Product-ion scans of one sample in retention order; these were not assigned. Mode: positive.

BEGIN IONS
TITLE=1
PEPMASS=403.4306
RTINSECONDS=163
334.862 999
385.254 379
345.165 232
328.810 175
267.035 172
250.903 138
216.920 117
386.096 107
227.086 92
286.821 83
190.045 66
357.230 64
315.954 50
383.037 50
191.230 43
344.136 41
253.047 41
346.909 23
END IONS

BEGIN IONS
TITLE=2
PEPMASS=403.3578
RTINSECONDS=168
334.915 999
386.046 301
328.916 285
385.373 255
384.865 234
345.055 200
219.081 193
252.990 191
356.682 184
254.955 134
331.185 131
245.220 118
189.947 116
358.955 102
342.774 102
361.314 89
366.853 85
239.039 76
END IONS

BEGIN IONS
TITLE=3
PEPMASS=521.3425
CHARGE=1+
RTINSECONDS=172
503.302 999
184.069 765
184.998 163
504.876 54
283.045 28
502.439 22
474.813 20
END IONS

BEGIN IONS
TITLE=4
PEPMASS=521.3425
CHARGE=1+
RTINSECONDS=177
503.255 999
184.067 673
185.165 176
505.023 28
281.123 26
283.169 24
END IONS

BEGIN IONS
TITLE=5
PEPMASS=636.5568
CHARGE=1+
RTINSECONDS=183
619.399 999
601.575 789
337.124 362
568.186 316
339.236 224
365.360 159
518.372 126
527.675 69
589.691 61
491.321 54
551.957 53
568.863 51
618.406 47
465.182 30
423.818 26
413.182 24
576.091 24
590.909 24
END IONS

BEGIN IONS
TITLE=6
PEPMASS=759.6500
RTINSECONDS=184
281.070 999
503.925 974
282.086 809
430.078 460
502.845 332
431.095 207
341.943 186
355.180 185
725.452 172
287.266 168
622.627 165
341.141 149
677.044 139
429.070 118
326.868 111
325.131 93
544.129 83
417.228 72
END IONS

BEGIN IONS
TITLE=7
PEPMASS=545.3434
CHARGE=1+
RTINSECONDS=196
527.272 999
184.051 847
526.280 456
185.072 141
END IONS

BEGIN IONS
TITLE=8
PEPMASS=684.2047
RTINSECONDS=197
428.944 999
341.008 350
355.036 264
266.997 76
383.311 39
428.317 30
494.412 28
666.483 22
520.838 22
503.253 21
384.326 21
END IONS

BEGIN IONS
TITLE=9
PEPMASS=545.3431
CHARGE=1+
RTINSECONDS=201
527.264 999
184.081 563
526.288 340
185.044 100
END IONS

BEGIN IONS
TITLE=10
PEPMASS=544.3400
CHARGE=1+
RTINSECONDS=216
526.276 999
184.079 320
485.226 142
END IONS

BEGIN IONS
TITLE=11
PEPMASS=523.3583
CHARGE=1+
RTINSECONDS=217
505.323 999
184.048 487
184.996 146
504.323 30
454.854 24
END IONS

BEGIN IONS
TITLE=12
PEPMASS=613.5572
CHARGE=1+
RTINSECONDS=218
356.036 999
358.087 843
357.045 509
355.019 407
545.489 243
595.704 159
313.377 153
578.265 99
281.263 81
452.292 79
374.366 72
238.729 66
269.125 58
579.864 54
222.138 53
371.225 47
269.873 46
223.140 41
END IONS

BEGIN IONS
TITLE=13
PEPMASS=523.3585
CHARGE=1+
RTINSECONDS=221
505.312 999
184.078 542
185.060 129
END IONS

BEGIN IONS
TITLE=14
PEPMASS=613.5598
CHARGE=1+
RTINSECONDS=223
357.046 999
358.119 577
356.149 508
355.091 372
544.858 203
266.974 127
268.938 110
545.739 108
578.719 99
313.133 89
424.351 82
373.005 79
340.260 67
283.273 59
566.771 54
596.680 53
314.224 52
595.731 51
END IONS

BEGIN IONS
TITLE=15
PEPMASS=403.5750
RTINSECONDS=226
284.255 999
334.914 659
283.298 344
385.268 173
190.061 162
356.947 125
216.897 108
344.882 83
277.144 79
386.130 70
358.050 52
335.890 49
358.907 46
253.126 34
174.954 33
374.959 32
129.956 32
344.228 32
END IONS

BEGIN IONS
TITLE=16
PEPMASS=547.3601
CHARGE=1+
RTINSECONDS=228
529.302 999
184.161 386
185.141 129
528.432 76
530.253 35
421.009 34
500.768 23
END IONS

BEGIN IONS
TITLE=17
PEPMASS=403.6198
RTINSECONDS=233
284.205 999
334.861 653
328.855 279
283.332 251
385.229 199
386.321 178
342.953 119
336.015 100
207.177 96
175.036 88
361.243 72
276.949 62
356.805 53
203.180 52
375.948 44
357.402 38
358.131 36
209.045 35
END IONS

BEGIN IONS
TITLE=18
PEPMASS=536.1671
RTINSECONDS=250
518.757 999
281.022 582
502.849 337
298.699 42
489.894 34
296.990 29
467.762 29
517.992 28
END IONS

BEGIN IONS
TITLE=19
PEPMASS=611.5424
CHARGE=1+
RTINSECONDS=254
355.993 999
354.983 688
281.003 107
221.075 101
282.154 91
576.533 61
266.945 46
577.796 45
268.131 44
594.154 44
474.759 40
222.115 39
543.000 33
372.052 27
340.106 20
END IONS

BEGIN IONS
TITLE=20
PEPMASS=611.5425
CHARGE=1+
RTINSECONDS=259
355.982 999
355.023 699
282.115 127
280.984 104
267.092 93
576.458 72
221.152 61
577.882 56
267.996 50
371.906 41
370.789 33
313.276 30
594.296 28
222.175 28
542.796 24
END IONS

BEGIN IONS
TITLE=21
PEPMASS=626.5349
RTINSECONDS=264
465.254 999
327.246 254
355.245 136
609.407 89
608.724 60
353.260 45
557.446 33
491.132 30
558.184 25
559.045 24
220.865 21
563.147 20
END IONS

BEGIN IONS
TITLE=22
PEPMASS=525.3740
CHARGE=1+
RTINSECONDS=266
507.338 999
184.050 300
506.388 116
185.037 64
END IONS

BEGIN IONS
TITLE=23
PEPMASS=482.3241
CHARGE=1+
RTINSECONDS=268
464.092 999
341.224 812
465.338 151
464.704 39
421.152 29
341.760 28
END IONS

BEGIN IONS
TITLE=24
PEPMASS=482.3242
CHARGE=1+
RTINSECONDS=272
464.113 999
341.242 746
465.211 129
421.126 44
310.339 20
END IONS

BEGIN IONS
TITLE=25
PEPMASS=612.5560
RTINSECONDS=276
357.078 999
354.980 536
355.956 385
339.247 182
594.955 154
313.317 150
221.140 90
577.585 86
544.814 81
341.213 80
267.062 75
281.072 56
595.612 56
269.069 52
543.894 52
578.798 46
283.132 45
371.073 43
END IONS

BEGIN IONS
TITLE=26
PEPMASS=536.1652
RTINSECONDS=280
518.748 999
281.007 473
502.844 355
298.711 60
467.799 37
518.062 37
END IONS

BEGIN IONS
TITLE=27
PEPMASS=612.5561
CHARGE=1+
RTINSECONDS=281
356.988 999
355.024 487
356.002 446
313.302 180
339.218 143
283.030 136
594.535 125
341.345 111
577.517 111
544.760 106
221.135 92
281.160 75
266.967 66
465.511 57
373.073 48
543.914 44
223.159 42
595.420 42
END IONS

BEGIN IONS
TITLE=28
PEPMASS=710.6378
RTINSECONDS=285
437.231 999
439.446 852
411.197 618
577.409 595
693.292 519
549.488 374
642.529 276
465.371 152
493.372 135
521.410 130
675.462 125
685.276 86
627.773 59
413.401 58
594.230 58
424.398 54
451.502 51
459.311 49
END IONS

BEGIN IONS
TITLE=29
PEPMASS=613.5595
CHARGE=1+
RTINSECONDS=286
357.989 999
357.021 837
356.072 436
355.159 426
339.139 181
596.484 152
578.538 121
595.813 84
594.908 72
267.108 72
545.917 56
281.315 45
528.311 45
269.127 41
424.309 41
285.768 40
417.043 39
222.132 34
END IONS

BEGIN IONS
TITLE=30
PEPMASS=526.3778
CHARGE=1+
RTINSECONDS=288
508.317 999
465.181 395
509.190 278
184.081 166
185.131 82
491.456 51
186.114 48
506.273 37
327.265 22
507.373 22
END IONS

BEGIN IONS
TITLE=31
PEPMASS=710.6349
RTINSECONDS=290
437.315 999
411.368 684
577.557 639
439.331 559
549.523 272
642.797 119
467.286 118
569.743 117
693.241 108
521.626 94
545.584 78
656.685 66
642.234 60
641.676 47
583.496 42
584.455 30
604.818 28
503.455 27
END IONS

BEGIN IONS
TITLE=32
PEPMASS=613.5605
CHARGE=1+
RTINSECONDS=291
358.012 999
357.066 759
355.962 429
544.683 259
567.271 175
341.421 172
354.922 171
339.350 141
595.424 100
596.101 94
580.041 85
372.193 78
385.914 73
223.275 58
269.816 51
417.000 45
268.861 42
409.252 41
END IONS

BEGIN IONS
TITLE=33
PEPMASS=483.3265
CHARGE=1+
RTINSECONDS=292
465.089 999
342.252 524
466.033 130
341.246 78
422.199 37
346.989 23
END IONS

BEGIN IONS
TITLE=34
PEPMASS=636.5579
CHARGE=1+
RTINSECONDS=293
341.336 999
365.356 516
367.186 363
621.470 342
339.252 322
603.676 241
570.844 179
526.415 73
491.440 72
263.174 57
568.503 44
334.053 39
465.144 34
422.688 34
599.783 33
463.413 33
620.770 32
575.584 30
END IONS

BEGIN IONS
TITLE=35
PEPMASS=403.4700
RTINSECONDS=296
334.869 999
175.179 297
284.327 201
341.063 150
311.369 145
385.315 142
283.234 136
335.737 123
276.806 123
189.844 93
266.984 76
293.317 72
358.952 68
368.315 56
226.952 52
219.052 50
268.227 49
314.370 46
END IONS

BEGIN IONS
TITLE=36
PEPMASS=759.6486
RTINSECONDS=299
281.147 999
503.963 395
282.117 353
502.827 333
429.997 228
741.690 227
429.036 198
691.672 172
712.901 164
631.043 128
248.988 115
623.826 99
341.193 95
356.189 82
221.092 80
415.954 72
267.050 71
286.132 47
END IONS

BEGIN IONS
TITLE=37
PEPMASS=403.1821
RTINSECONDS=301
283.206 999
334.917 716
284.198 202
385.225 192
276.888 174
175.067 172
342.912 150
345.189 134
386.151 106
384.441 96
267.018 76
293.366 65
313.083 61
367.369 59
357.255 59
189.922 48
217.223 48
321.048 41
END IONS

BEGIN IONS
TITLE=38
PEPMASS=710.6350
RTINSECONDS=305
437.384 999
411.350 471
577.512 425
439.325 337
465.536 190
493.387 190
641.901 133
549.494 132
467.671 129
575.041 114
391.320 66
472.670 52
575.579 44
383.230 43
660.857 41
601.497 35
END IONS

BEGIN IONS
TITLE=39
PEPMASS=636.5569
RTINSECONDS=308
619.424 999
601.576 617
339.145 424
567.717 392
618.348 331
568.760 277
346.804 241
337.262 159
500.819 146
365.375 126
582.819 115
568.217 84
371.315 82
479.498 74
164.861 66
412.870 63
566.137 59
475.409 58
END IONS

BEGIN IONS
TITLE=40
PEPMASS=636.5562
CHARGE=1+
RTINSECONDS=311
601.585 999
339.238 689
619.401 625
499.993 204
337.266 164
618.712 133
477.373 119
554.541 103
590.906 96
184.187 92
575.914 78
545.784 72
365.328 69
351.412 63
591.618 60
567.403 59
579.412 52
353.182 33
END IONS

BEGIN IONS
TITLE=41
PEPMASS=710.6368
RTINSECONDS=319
437.346 999
439.382 419
577.375 388
549.365 285
411.301 258
693.191 211
641.934 111
409.266 91
521.455 88
465.283 76
642.728 72
629.039 59
609.275 57
467.363 49
639.321 36
535.761 34
559.580 33
485.050 31
END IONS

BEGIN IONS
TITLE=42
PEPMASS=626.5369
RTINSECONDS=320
465.347 999
327.245 299
609.388 126
353.246 118
355.317 94
493.384 57
490.764 38
591.036 29
591.708 27
524.643 23
341.366 21
501.044 20
519.182 20
END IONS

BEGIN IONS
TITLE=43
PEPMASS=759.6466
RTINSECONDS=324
281.019 999
690.911 993
430.012 816
503.899 468
428.876 322
342.224 314
282.129 310
341.721 258
555.020 212
416.066 194
622.645 184
623.170 171
298.771 106
587.770 105
522.364 51
690.364 42
736.455 36
END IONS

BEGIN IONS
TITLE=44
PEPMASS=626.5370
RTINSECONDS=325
465.288 999
327.225 276
609.142 124
353.183 107
355.146 79
437.461 66
591.401 45
558.970 35
476.260 33
500.009 27
467.498 25
493.556 23
557.184 22
383.400 21
END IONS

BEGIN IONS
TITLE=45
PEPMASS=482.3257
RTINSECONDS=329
464.093 999
341.333 532
423.969 116
465.305 94
366.138 46
413.967 29
421.235 22
END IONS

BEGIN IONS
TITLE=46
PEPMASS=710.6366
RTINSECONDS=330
437.413 999
439.431 623
549.303 587
411.247 537
577.504 479
465.428 233
551.541 165
693.547 94
665.229 82
409.228 66
493.404 63
422.411 59
453.672 47
642.315 46
573.768 45
675.047 43
583.586 42
524.234 41
END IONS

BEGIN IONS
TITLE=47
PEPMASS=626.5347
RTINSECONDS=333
465.336 999
327.270 235
353.284 131
355.316 98
609.455 68
441.476 59
493.270 46
591.473 35
558.166 27
467.448 26
608.076 25
490.169 22
END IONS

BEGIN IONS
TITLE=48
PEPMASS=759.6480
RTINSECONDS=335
281.019 999
281.986 636
503.847 611
502.676 545
341.066 438
430.128 341
429.038 325
690.612 322
342.139 192
265.041 146
575.497 139
414.945 92
741.865 91
299.318 76
742.683 74
249.227 70
724.545 50
355.091 48
END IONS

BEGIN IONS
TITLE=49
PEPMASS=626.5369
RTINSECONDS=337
465.345 999
327.269 200
609.407 176
353.278 165
355.297 116
489.850 83
591.511 76
557.884 64
223.126 38
296.137 37
441.322 36
371.083 26
475.047 26
422.862 21
500.322 20
END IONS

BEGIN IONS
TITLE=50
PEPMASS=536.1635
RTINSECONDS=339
518.714 999
281.023 579
502.857 373
519.226 128
467.963 35
221.114 34
296.983 23
END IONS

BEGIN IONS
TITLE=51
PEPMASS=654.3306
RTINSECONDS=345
637.191 999
355.287 993
493.265 369
465.233 300
381.355 202
578.048 141
483.227 117
357.223 107
395.126 104
601.143 95
595.769 77
435.403 76
415.681 69
635.545 46
507.273 44
636.455 43
382.909 43
607.909 36
END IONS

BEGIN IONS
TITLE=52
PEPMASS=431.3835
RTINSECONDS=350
243.801 999
362.761 487
228.251 292
175.122 278
342.897 204
209.191 106
163.169 94
373.279 88
226.942 85
294.925 82
117.148 69
191.090 68
226.099 54
193.097 42
181.177 38
272.042 38
360.364 34
342.017 33
END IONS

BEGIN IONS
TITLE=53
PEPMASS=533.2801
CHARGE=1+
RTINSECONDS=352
464.919 999
396.703 396
488.365 234
433.009 210
514.922 154
467.408 82
470.221 78
434.043 76
487.045 75
416.676 72
405.142 71
320.311 66
316.953 63
259.140 60
309.225 54
476.858 47
269.273 28
252.091 27
END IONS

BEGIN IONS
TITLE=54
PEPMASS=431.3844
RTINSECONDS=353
243.825 999
362.746 488
175.045 349
228.186 281
173.116 267
343.089 176
227.043 130
209.151 119
226.183 107
294.865 101
373.237 101
117.136 55
384.658 52
362.226 51
191.207 50
193.116 48
271.741 34
158.101 34
END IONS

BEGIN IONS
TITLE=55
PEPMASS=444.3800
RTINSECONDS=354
427.248 999
376.844 905
375.825 619
311.337 559
308.833 277
230.993 218
426.434 202
337.269 149
384.954 134
240.949 96
325.136 94
221.138 92
424.676 89
293.942 88
409.323 86
206.227 77
308.053 75
187.858 72
END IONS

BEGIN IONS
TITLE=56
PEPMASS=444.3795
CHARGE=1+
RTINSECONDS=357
376.894 999
426.288 810
375.851 670
427.064 579
308.929 434
399.150 394
409.360 383
188.224 356
381.192 255
318.224 242
266.088 239
311.319 217
225.233 171
386.217 138
346.317 131
387.182 73
290.182 65
398.364 64
END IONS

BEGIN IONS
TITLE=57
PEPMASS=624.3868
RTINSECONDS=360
439.357 999
463.375 257
555.792 120
327.323 48
488.106 42
607.373 32
369.015 31
325.174 28
221.094 28
END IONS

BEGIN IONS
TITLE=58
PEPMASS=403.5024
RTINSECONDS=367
334.857 999
385.180 291
345.281 214
328.805 201
276.813 162
284.294 153
321.048 135
189.938 134
266.871 115
317.896 99
258.043 70
177.035 67
277.321 67
357.404 59
386.040 55
347.229 49
330.046 49
283.135 48
END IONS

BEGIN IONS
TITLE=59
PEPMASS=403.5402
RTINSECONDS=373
334.864 999
356.762 633
189.992 335
336.030 330
368.232 185
245.131 175
386.242 164
343.049 162
284.277 151
385.358 150
266.959 136
319.006 115
277.085 113
375.191 101
367.144 91
357.962 81
361.139 62
316.870 54
END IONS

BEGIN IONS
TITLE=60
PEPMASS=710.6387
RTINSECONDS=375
437.282 999
439.373 702
411.327 496
577.469 480
642.018 146
549.546 135
692.455 134
521.631 109
465.373 107
574.160 77
693.128 69
628.049 56
485.224 45
448.675 42
412.415 39
563.680 36
693.677 36
END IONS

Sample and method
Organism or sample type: Mus musculus
Acquired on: LTQ-FT Thermo Scientific
Study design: Lipid droplets were isolated from hepatocytes of mice that were fed normal chow, fasted, or fed a high-fat diet. Lipidomic profiles of triacylglycerols and phospholipids were compared to see how nutritional stress changes the lipid droplet lipidome.
Run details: genotype: wild type; treatment: fed high-fat diet; material: hepatocyte lipid droplets; method: TG positive mode LC-MS, LTQ ion trap
Project: MetaboLights MTBLS26 - GNPS Lipidomic analysis of lipid droplets from murine hepatocytes reveals distinct signatures for nutritional stress.
